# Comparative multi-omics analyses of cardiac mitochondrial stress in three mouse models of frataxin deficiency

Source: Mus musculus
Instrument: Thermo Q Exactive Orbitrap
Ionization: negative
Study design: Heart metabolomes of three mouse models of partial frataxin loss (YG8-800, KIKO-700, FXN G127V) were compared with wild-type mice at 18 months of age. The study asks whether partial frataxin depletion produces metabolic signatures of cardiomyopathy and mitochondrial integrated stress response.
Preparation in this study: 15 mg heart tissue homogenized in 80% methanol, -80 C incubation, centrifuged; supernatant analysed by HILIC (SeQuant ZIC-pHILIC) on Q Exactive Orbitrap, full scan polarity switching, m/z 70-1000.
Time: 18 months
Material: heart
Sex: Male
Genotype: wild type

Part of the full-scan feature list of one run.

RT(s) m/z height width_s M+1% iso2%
395 132.900 2.0e4 26 - -
395 119.039 1.9e4 15 - -
395 128.040 1.8e4 15 - -
395 283.082 1.7e4 5 - -
395 151.021 1.7e4 10 - -
395 166.993 1.4e4 18 - -
396 168.836 3.4e4 24 - -
396 226.083 2.8e4 12 - -
396 142.998 2.3e4 14 - -
396 132.868 2.2e4 12 - -
396 258.984 1.4e4 17 - -
398 283.028 1.1e5 33 15 -
398 381.009 8.4e4 22 - -
398 359.015 5.2e4 27 - -
398 181.009 5.0e4 32 - -
398 365.031 4.6e4 17 - -
398 274.962 3.6e4 23 - -
398 441.018 3.3e4 24 - -
398 172.830 3.3e4 18 - -
398 246.981 3.1e4 20 - -
398 456.995 3.1e4 14 - -
398 204.034 2.8e4 13 - -
398 463.012 2.6e4 26 - -
398 523.020 2.1e4 10 - -
398 447.035 2.1e4 10 - -
398 284.990 1.9e4 13 - -
398 92.928 1.8e4 31 - -
398 204.971 1.6e4 12 - -
399 170.833 5.6e4 24 - -
399 374.992 5.2e4 34 - -
399 149.946 2.3e4 107 - -
399 125.044 1.6e4 44 - -
400 149.988 5.9e4 106 - -
400 130.042 5.2e4 18 - -
400 256.996 3.6e4 31 - -
400 162.023 3.5e4 13 - -
400 228.064 2.0e4 10 - -
400 181.091 1.7e4 18 - -
400 185.057 1.7e4 56 - -
400 144.981 1.6e4 63 - -
400 151.008 1.4e4 17 - -
400 88.012 1.3e4 6 - -
401 356.965 1.8e4 18 - -
401 80.975 1.6e4 17 - -
401 108.974 1.6e4 23 - -
401 107.956 1.5e4 15 - -
403 178.978 2.5e4 85 - -
403 301.980 2.5e4 20 - -
403 338.998 2.2e4 31 - -
403 263.012 2.0e4 18 - -
403 204.000 1.7e4 17 - -
403 101.981 1.4e4 13 - -
403 157.033 1.3e4 17 - -
404 239.077 9.0e4 18 - -
404 132.982 4.6e4 78 - -
404 272.125 2.5e4 10 - -
404 193.062 1.9e4 13 - -
404 150.948 1.6e4 22 - -
404 138.039 1.5e4 28 - -
404 252.109 1.5e4 12 - -
404 168.989 1.3e4 12 - -
405 191.035 1.9e4 139 - -
405 125.061 1.3e4 21 - -
407 142.997 2.7e4 30 - -
407 137.967 2.0e4 59 - -
408 322.061 7.5e4 13 - -
408 388.086 3.2e4 10 - -
408 164.079 3.0e4 11 - -
408 222.030 2.8e4 13 - -
408 164.078 2.3e4 15 - -
408 486.066 1.8e4 10 - -
409 246.075 1.1e5 14 - -
409 147.045 7.9e4 16 - -
409 306.083 4.9e4 13 - -
409 404.064 4.3e4 11 - -
409 253.031 1.6e4 19 - -
409 83.014 1.5e4 38 - -
410 254.015 1.1e5 17 - -
410 150.003 1.9e4 17 - -
410 131.054 1.8e4 15 - -
410 269.026 1.8e4 13 - -
410 198.077 1.5e4 9 - -
410 277.144 1.5e4 19 - -
410 222.077 1.4e4 10 - -
412 249.049 5.2e4 13 - -
412 135.056 1.6e4 60 - -
412 144.038 1.5e4 38 - -
412 218.999 1.5e4 27 - -
413 242.007 4.0e4 25 - -
413 164.065 3.1e4 16 - -
413 137.010 2.3e4 121 - -
414 125.900 2.9e4 38 - -
414 358.151 2.7e4 9 - -
414 177.034 2.2e4 99 - -
414 118.030 1.9e4 103 - -
414 191.046 1.8e4 79 - -
414 119.039 1.7e4 36 - -
414 213.150 1.6e4 9 - -
414 119.031 1.5e4 48 - -
414 237.008 1.5e4 10 - -
414 241.035 1.4e4 14 - -
414 293.176 1.3e4 20 - -
415 201.088 7.7e4 13 - -
415 103.004 3.2e4 24 - -
415 155.010 2.0e4 61 - -
415 162.982 1.4e4 8 - -
417 130.082 3.9e4 5 - -
417 163.018 3.8e4 12 - -
417 121.041 2.5e4 107 - -
417 302.136 2.2e4 14 - -
417 141.011 1.8e4 128 - -
417 320.088 1.5e4 5 - -
418 338.088 9.5e4 7 - -
418 257.089 1.8e4 9 - -
418 183.077 1.4e4 28 - -
419 137.986 5.5e4 22 - -
419 668.360 5.0e4 10 - -
419 154.037 2.8e4 14 - -
419 145.062 2.5e4 33 - -
419 202.018 2.0e4 14 - -
419 183.041 1.6e4 34 - -
419 178.064 1.5e4 9 - -
419 132.868 1.5e4 9 - -
419 136.007 1.4e4 7 - -
419 198.077 1.4e4 7 - -
420 420.119 4.3e4 17 - -
420 188.093 3.6e4 19 - -
420 272.099 3.5e4 15 - -
420 670.340 2.7e4 10 50 -
420 547.248 2.7e4 11 - -
420 404.141 2.3e4 17 - -
420 248.114 2.3e4 11 - -
420 192.103 1.8e4 63 - -
420 168.033 1.7e4 9 - -
422 169.098 1.3e5 14 - -
422 213.124 1.0e5 14 - -
422 304.104 7.7e4 7 - -
422 134.074 3.4e4 15 - -
422 168.041 2.0e4 98 - -
422 333.203 1.9e4 5 - -
422 238.085 1.8e4 12 - -
422 143.054 1.7e4 90 - -
422 206.046 1.7e4 20 - -
422 232.046 1.6e4 24 - -
422 128.040 1.6e4 14 - -
422 131.054 1.4e4 15 - -
423 212.090 1.0e5 15 - -
423 288.076 6.7e4 15 - -
423 325.107 6.7e4 12 - -
423 160.061 5.4e4 12 - -
423 110.976 4.9e4 19 - -
423 154.026 4.6e4 148 - -
423 131.084 4.0e4 11 - -
423 144.103 3.5e4 15 - -
423 208.029 3.4e4 12 - -
423 465.245 3.3e4 12 - -
423 239.140 2.5e4 49 - -
423 306.029 1.9e4 5 - -
423 175.061 1.9e4 21 - -
423 752.342 1.9e4 9 - -
423 242.070 1.9e4 7 - -
423 192.023 1.8e4 9 - -
423 187.061 1.8e4 26 - -
423 284.111 1.7e4 14 - -
423 186.077 1.7e4 19 - -
423 188.020 1.5e4 5 - -
423 171.077 1.3e4 15 - -
424 344.132 7.7e4 19 - -
424 151.007 7.6e4 11 - -
424 215.103 2.7e4 6 - -
424 358.114 2.1e4 5 - -
424 220.119 2.0e4 10 - -
424 213.067 1.6e4 67 - -
424 112.012 1.4e4 7 - -
425 130.042 4.8e4 11 - -
425 370.079 1.3e4 9 - -
427 177.048 2.4e4 114 - -
427 147.946 1.6e4 30 - -
428 162.056 2.1e4 146 - -
428 88.012 2.0e4 42 - -
429 470.189 8.1e4 7 - -
429 552.192 3.8e4 9 - -
429 163.051 2.2e4 167 - -
429 128.040 1.6e4 21 - -
429 109.034 1.4e4 16 - -
430 186.041 1.7e4 83 - -
430 277.144 1.7e4 9 - -
432 146.082 5.1e4 15 - -
432 169.050 2.6e4 167 - -
432 281.248 2.2e4 143 - -
432 119.030 1.9e4 151 - -
432 269.212 1.8e4 126 - -
432 384.152 1.8e4 7 - -
432 196.025 1.7e4 110 - -
432 178.978 1.7e4 7 - -
433 176.093 1.3e5 14 - -
433 175.051 2.2e4 78 - -
433 183.066 1.7e4 19 - -
433 332.096 1.6e4 6 - -
433 185.057 1.6e4 32 - -
434 486.184 9.7e4 10 24 -
434 305.047 6.0e4 15 - -
434 303.081 4.3e4 15 - -
434 508.165 3.7e4 11 - -
434 219.101 2.1e4 9 - -
434 162.077 2.1e4 69 - -
434 459.196 2.0e4 7 - -
434 157.025 2.0e4 158 - -
434 316.071 1.7e4 7 - -
434 132.057 1.6e4 14 - -
435 535.154 1.3e5 11 21 -
435 330.069 1.2e5 12 - -
435 268.070 7.1e4 15 - -
435 325.032 4.4e4 16 - -
435 352.051 4.4e4 16 - -
435 318.028 3.0e4 10 - -
435 125.900 2.5e4 29 - -
435 176.057 1.6e4 15 - -
435 152.071 1.6e4 24 - -
435 110.044 1.5e4 57 - -
435 170.082 1.5e4 24 - -
437 300.106 1.1e5 14 - -
437 425.063 9.4e4 17 - -
437 557.135 7.3e4 12 - -
437 376.092 4.2e4 12 - -
437 409.085 4.0e4 16 - -
437 276.062 3.2e4 12 - -
437 205.025 2.0e4 40 - -
437 409.146 2.0e4 12 - -
437 300.094 1.9e4 7 - -
437 365.050 1.7e4 12 - -
437 175.061 1.3e4 6 - -
437 137.940 1.3e4 9 - -
438 633.122 2.6e4 11 - -
438 119.039 2.0e4 49 - -
439 302.065 5.2e4 9 - -
439 431.079 4.4e4 19 - -
439 181.050 1.6e4 36 - -
439 292.140 1.5e4 10 - -
439 80.975 1.5e4 20 - -
439 144.038 1.4e4 19 - -
440 392.120 1.3e5 16 19 -
440 410.130 1.1e5 14 23 -
440 514.215 5.2e4 10 - -
440 507.065 3.4e4 17 - -
440 133.041 2.6e4 158 - -
440 138.028 1.8e4 78 - -
440 135.056 1.6e4 11 - -
440 211.134 1.5e4 11 - -
440 327.029 1.4e4 6 - -
441 143.021 3.4e4 93 - -
441 96.987 2.2e4 160 - -
441 76.012 1.7e4 60 - -
441 232.046 1.5e4 33 - -
441 189.004 1.5e4 19 - -
441 168.041 1.5e4 27 - -
441 152.012 1.4e4 24 - -
443 202.145 4.2e4 13 - -
443 261.029 2.6e4 11 - -
443 199.134 1.7e4 68 - -
443 429.051 1.4e4 15 - -
443 213.150 1.4e4 11 - -
443 201.077 1.4e4 10 - -
444 84.951 5.9e4 19 - -
444 138.031 5.5e4 369 - -
444 246.135 5.1e4 13 - -
444 185.043 3.9e4 13 - -
444 388.159 3.4e4 14 - -
444 132.091 2.1e4 14 - -
444 131.054 1.7e4 32 - -
444 107.025 1.6e4 20 - -
444 154.993 1.6e4 25 - -
444 94.981 1.5e4 19 - -
445 212.090 5.3e4 14 - -
445 125.900 3.7e4 20 - -
445 130.092 3.0e4 13 - -
445 102.028 2.5e4 163 - -
445 144.045 2.2e4 129 - -
445 262.166 2.0e4 9 - -
445 203.046 1.3e4 14 - -
445 195.066 1.3e4 9 - -
445 183.041 1.3e4 11 - -
446 82.954 1.5e5 18 - -
446 274.981 8.6e4 18 - -
446 288.076 3.2e4 11 - -
446 272.099 2.1e4 16 - -
446 132.038 2.0e4 130 - -
446 130.060 1.8e4 116 - -
446 120.035 1.5e4 18 - -
446 143.054 1.4e4 14 - -
448 256.971 3.8e4 18 - -
448 276.978 3.5e4 17 - -
448 459.618 3.0e4 50 - -
448 109.001 2.3e4 15 - -
448 147.066 2.1e4 15 - -
448 177.088 1.9e4 16 - -
448 131.084 1.7e4 15 - -
449 177.048 2.5e4 37 - -
449 128.040 1.6e4 14 - -
449 146.908 1.4e4 18 - -
449 183.066 1.3e4 13 - -
450 167.932 5.1e4 20 - -
450 236.992 1.9e4 28 - -
452 181.072 1.9e4 12 - -
452 169.929 1.6e4 15 - -
452 346.055 1.5e4 17 - -
453 223.020 7.1e4 44 - -
453 356.965 2.0e4 35 - -
453 248.021 1.8e4 8 - -
453 447.034 1.5e4 10 - -
454 132.982 5.1e4 38 - -
454 141.023 1.9e4 20 - -
455 441.017 4.4e4 22 - -
455 256.996 3.6e4 32 - -
455 179.014 3.0e4 119 - -
455 463.012 2.6e4 39 - -
455 300.009 2.5e4 34 - -
455 250.996 2.2e4 10 - -
455 263.016 2.0e4 39 - -
455 185.155 1.7e4 19 - -
457 283.028 1.1e5 36 17 -
457 359.015 8.4e4 33 18 -
457 381.009 7.8e4 39 - -
457 456.995 3.8e4 33 - -
457 365.031 3.7e4 33 - -
457 168.014 3.3e4 15 - -
457 523.020 2.1e4 13 - -
457 246.981 1.7e4 20 - -
457 155.010 1.7e4 22 - -
457 128.040 1.5e4 5 - -
458 374.992 7.3e4 37 - -
458 274.962 3.3e4 40 - -
458 538.998 1.7e4 12 - -
458 190.018 1.6e4 10 - -
458 170.833 1.6e4 15 - -
458 330.999 1.4e4 10 - -
459 136.891 4.4e4 32 - -
459 234.033 3.4e4 85 - -
459 166.054 2.2e4 43 - -
459 338.998 1.8e4 15 - -
459 175.025 1.8e4 38 - -
459 187.072 1.8e4 14 - -
459 358.045 1.7e4 13 - -
459 199.097 1.6e4 39 - -
459 193.062 1.6e4 27 - -
459 347.025 1.6e4 15 - -
459 119.031 1.5e4 14 - -
461 142.020 1.4e5 307 - -
461 305.023 2.9e4 42 - -
461 145.041 1.8e4 145 - -
461 135.895 1.4e4 17 - -
462 261.029 6.7e4 14 - -
462 119.025 2.1e4 86 - -
462 285.026 1.7e4 15 - -
462 192.990 1.6e4 28 - -
463 343.032 1.6e4 10 - -
463 108.974 1.3e4 20 - -
464 210.983 1.4e5 41 - -
464 185.043 9.2e4 14 - -
464 285.086 6.1e4 17 - -
464 103.012 2.9e4 15 - -
464 125.900 2.7e4 11 - -
464 103.035 2.5e4 17 - -
464 245.051 2.4e4 14 - -
464 204.000 2.4e4 41 - -
464 267.108 2.2e4 10 - -
464 200.041 2.1e4 13 - -
464 284.990 1.5e4 14 - -
466 302.099 1.2e5 14 - -
466 201.035 9.9e4 14 - -
466 278.055 4.9e4 14 - -
466 229.997 4.3e4 36 - -
466 292.031 3.7e4 36 - -
466 200.020 3.6e4 39 - -
466 202.029 3.2e4 54 - -
466 227.015 2.8e4 16 - -
466 361.072 2.4e4 18 - -
466 147.066 2.0e4 14 - -
466 119.039 1.9e4 34 - -
466 93.009 1.6e4 29 - -
466 144.981 1.6e4 10 - -
467 221.025 5.0e4 119 - -
467 226.057 3.0e4 15 - -
467 112.012 2.2e4 43 - -
467 234.098 2.1e4 116 - -
467 470.038 1.7e4 9 - -
467 144.038 1.6e4 20 - -
467 345.094 1.4e4 9 - -
468 228.009 9.7e4 39 - -
468 209.067 8.3e4 15 - -
468 219.007 3.4e4 92 - -
468 237.008 3.0e4 36 - -
468 114.030 2.6e4 119 - -
468 83.014 2.2e4 52 - -
468 149.043 1.9e4 10 - -
468 218.999 1.9e4 59 - -
468 144.002 1.8e4 33 - -
468 215.073 1.8e4 6 - -
468 189.004 1.7e4 15 - -
468 290.945 1.6e4 28 - -
